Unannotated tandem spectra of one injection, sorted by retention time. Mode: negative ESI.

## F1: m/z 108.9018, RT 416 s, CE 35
50.957 <100>
54.976 <99>
65.087 <93>
69.070 <97>

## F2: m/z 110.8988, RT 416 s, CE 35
51.700 <98>
87.354 <100>

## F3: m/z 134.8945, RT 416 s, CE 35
53.975 <17>
59.013 <32>
83.918 <17>
99.925 <45>
104.061 <15>
107.036 <23>
128.040 <17>
134.894 <100>

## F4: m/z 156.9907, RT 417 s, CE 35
59.014 <100>

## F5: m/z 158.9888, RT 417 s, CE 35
58.946 <1>
59.014 <100>
60.017 <3>
60.993 <1>
61.018 <5>
69.965 <1>
75.987 <1>
93.016 <1>
101.107 <1>
119.116 <1>

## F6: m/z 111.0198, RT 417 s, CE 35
53.788 <30>
58.991 <29>
76.632 <31>
77.496 <32>
92.500 <27>
111.019 <100>

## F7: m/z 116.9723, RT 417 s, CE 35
51.054 <33>
54.046 <30>
55.949 <31>
59.013 <100>
73.029 <62>
75.008 <38>
77.113 <34>
99.925 <91>

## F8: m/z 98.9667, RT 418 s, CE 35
55.950 <17>
59.013 <42>
60.993 <100>
86.872 <17>

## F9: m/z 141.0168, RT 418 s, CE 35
59.014 <100>
78.918 <1>

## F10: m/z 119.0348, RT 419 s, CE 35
59.014 <100>

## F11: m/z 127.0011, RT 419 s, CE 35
53.395 <8>
55.829 <8>
59.014 <100>
60.263 <7>
60.356 <8>
63.138 <8>
114.193 <7>

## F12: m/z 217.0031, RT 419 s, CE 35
59.014 <100>
70.059 <8>
106.143 <10>
174.992 <28>

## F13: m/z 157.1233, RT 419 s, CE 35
59.014 <100>

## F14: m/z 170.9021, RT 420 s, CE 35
78.959 <100>
96.969 <46>
96.972 <11>
122.057 <10>
130.028 <12>

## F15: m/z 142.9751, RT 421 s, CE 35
59.014 <100>
60.017 <3>
61.018 <3>
80.917 <2>
89.022 <1>
118.855 <1>
127.038 <1>

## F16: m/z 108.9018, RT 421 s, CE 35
57.411 <91>
60.685 <75>
62.922 <87>
65.524 <100>
66.416 <79>
77.553 <84>
86.661 <79>
96.017 <90>
96.485 <98>

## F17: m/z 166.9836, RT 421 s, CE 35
89.088 <32>
111.122 <36>
112.148 <31>
120.941 <41>
138.952 <52>
148.973 <100>
166.983 <91>

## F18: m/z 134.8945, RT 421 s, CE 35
59.013 <28>
92.025 <23>
99.925 <55>
134.894 <100>

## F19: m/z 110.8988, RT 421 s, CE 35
59.136 <93>
70.314 <97>
85.963 <100>
91.115 <78>
93.344 <94>
106.349 <91>

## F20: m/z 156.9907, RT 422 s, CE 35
59.014 <100>

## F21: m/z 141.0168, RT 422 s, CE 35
59.014 <100>

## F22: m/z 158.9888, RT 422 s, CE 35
59.014 <100>
60.017 <4>
60.993 <2>
61.018 <6>

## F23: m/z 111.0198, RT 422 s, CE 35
57.965 <21>
65.974 <25>
104.076 <23>
111.019 <100>

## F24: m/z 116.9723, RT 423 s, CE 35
59.013 <100>
73.029 <55>
91.020 <27>
99.925 <58>

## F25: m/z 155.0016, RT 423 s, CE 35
59.014 <100>
76.970 <2>
78.959 <4>

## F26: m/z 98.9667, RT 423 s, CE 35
56.996 <40>
59.013 <65>
60.993 <100>
63.900 <33>

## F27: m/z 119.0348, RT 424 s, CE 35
59.014 <100>

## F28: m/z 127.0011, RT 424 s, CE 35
59.014 <100>
59.938 <10>
61.947 <10>
82.034 <11>

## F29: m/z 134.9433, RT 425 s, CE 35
59.013 <100>
74.883 <37>
89.003 <43>
89.919 <33>
107.050 <40>
108.949 <33>
114.958 <36>

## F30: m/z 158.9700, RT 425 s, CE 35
59.014 <100>
60.017 <4>
60.993 <1>
61.018 <6>

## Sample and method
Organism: Vibrio cholerae
Instrument: Thermo Fusion Orbitrap
Study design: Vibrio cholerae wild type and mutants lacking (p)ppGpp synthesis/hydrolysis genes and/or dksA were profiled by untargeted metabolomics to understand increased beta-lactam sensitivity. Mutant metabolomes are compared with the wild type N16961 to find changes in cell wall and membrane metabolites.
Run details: strain: N16961 background; method: hilic neg; material: bacterial cells
Title: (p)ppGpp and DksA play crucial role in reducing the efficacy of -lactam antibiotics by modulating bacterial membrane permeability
